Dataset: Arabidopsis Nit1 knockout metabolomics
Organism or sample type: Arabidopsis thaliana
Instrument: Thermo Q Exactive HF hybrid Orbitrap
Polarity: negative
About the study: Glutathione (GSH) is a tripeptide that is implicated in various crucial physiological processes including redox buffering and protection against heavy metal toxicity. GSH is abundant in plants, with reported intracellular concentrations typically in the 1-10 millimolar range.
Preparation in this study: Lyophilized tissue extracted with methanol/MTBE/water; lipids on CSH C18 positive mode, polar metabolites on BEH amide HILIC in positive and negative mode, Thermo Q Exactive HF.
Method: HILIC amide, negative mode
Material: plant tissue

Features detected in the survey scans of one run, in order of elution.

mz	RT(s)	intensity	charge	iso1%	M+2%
276.088	105	3.2e5	1	13	-
165.055	105	2.2e5	-	-	-
61.987	106	3.4e6	-	-	-
103.039	106	7.9e5	1	4	-
115.920	107	5.1e5	-	-	-
179.034	107	3.1e5	1	11	-
323.135	107	5.5e5	1	14	-
191.001	107	2.6e5	-	-	-
171.066	108	2.3e5	-	-	-
115.920	109	4.9e5	-	-	-
168.990	109	4.2e5	1	6	33
223.036	109	5.6e5	1	11	-
128.958	109	2.3e5	-	-	-
340.090	110	1.7e6	1	13	8
129.018	110	7.7e5	-	-	-
193.017	110	7.0e5	1	6	5
142.998	110	6.3e5	1	5	4
101.023	110	4.8e5	-	-	-
99.008	110	4.8e5	-	-	-
90.985	110	3.4e5	-	-	-
403.044	110	2.7e5	1	19	-
112.987	110	2.6e5	-	-	-
237.062	110	2.0e5	1	10	-
110.957	110	2.0e5	-	-	-
591.173	110	3.0e5	1	30	-
110.975	112	5.6e5	-	-	-
145.050	112	3.7e5	1	6	-
128.034	112	2.3e6	-	-	-
195.810	112	1.3e6	-	-	-
160.841	112	8.6e5	-	-	-
162.838	112	8.2e5	1	3	30
199.805	112	7.3e5	-	-	-
166.050	112	6.0e5	1	9	-
255.822	112	6.0e5	-	-	-
208.985	112	5.8e5	1	8	31
257.819	112	5.5e5	-	-	-
165.018	112	5.1e5	1	11	-
551.178	112	4.6e5	1	30	7
345.047	112	3.0e5	-	-	-
259.816	112	2.2e5	-	-	-
110.975	113	1.1e6	-	-	-
190.050	113	2.2e5	-	-	-
117.018	113	2.1e5	-	-	-
183.006	114	8.9e5	1	5	33
195.033	114	4.5e5	1	8	-
114.985	114	3.1e5	-	-	-
376.066	114	2.4e5	1	14	43
129.018	114	2.1e6	1	5	-
361.056	114	1.0e6	1	12	34
147.029	115	1.2e6	1	6	-
309.119	115	3.4e5	1	16	-
371.084	115	3.1e6	1	14	8
187.860	115	1.3e6	-	-	-
325.079	115	1.1e6	1	13	9
189.857	115	8.2e5	-	-	-
147.048	115	3.7e5	1	7	-
132.867	116	1.0e6	-	-	-
214.880	116	3.3e6	1	3	29
403.086	116	1.1e6	1	15	11
168.886	116	4.8e5	-	-	-
222.830	116	3.2e5	-	-	-
224.827	116	2.9e5	-	-	-
212.884	116	2.0e5	-	-	-
193.035	117	2.7e6	1	6	-
256.013	117	2.6e5	-	-	-
249.849	117	2.3e5	-	-	-
223.872	117	2.3e5	-	-	-
224.909	118	2.3e5	-	-	-
134.894	118	4.7e5	-	-	-
210.025	119	1.8e6	1	5	-
364.115	119	1.7e6	1	17	-
91.002	119	1.7e6	-	-	-
236.005	119	1.0e6	1	8	-
301.120	119	8.0e5	1	22	-
444.079	119	6.3e5	1	22	-
248.922	119	6.1e5	-	-	-
367.078	119	5.3e5	1	21	-
852.259	119	5.1e5	1	45	15
430.063	119	4.9e5	-	-	-
383.074	119	4.1e5	1	23	-
294.047	119	3.3e5	-	-	-
324.057	119	3.3e5	-	-	-
103.919	119	3.0e5	-	-	-
221.874	119	3.0e5	-	-	-
371.059	119	3.0e5	-	-	-
448.183	119	2.8e5	-	-	-
461.088	119	2.3e5	1	37	-
385.075	121	5.1e5	-	-	-
327.014	121	2.9e5	-	-	-
103.919	121	3.8e5	-	-	-
101.023	122	5.9e5	-	-	-
463.146	122	1.3e6	1	25	-
145.050	122	6.4e5	-	-	-
431.077	122	3.8e5	-	-	-
360.094	123	4.8e5	-	-	-
165.040	123	3.4e5	-	-	-
155.873	123	3.0e5	-	-	-
151.006	124	4.4e5	-	-	-
164.937	124	2.8e5	-	-	-
260.898	124	2.0e5	-	-	-
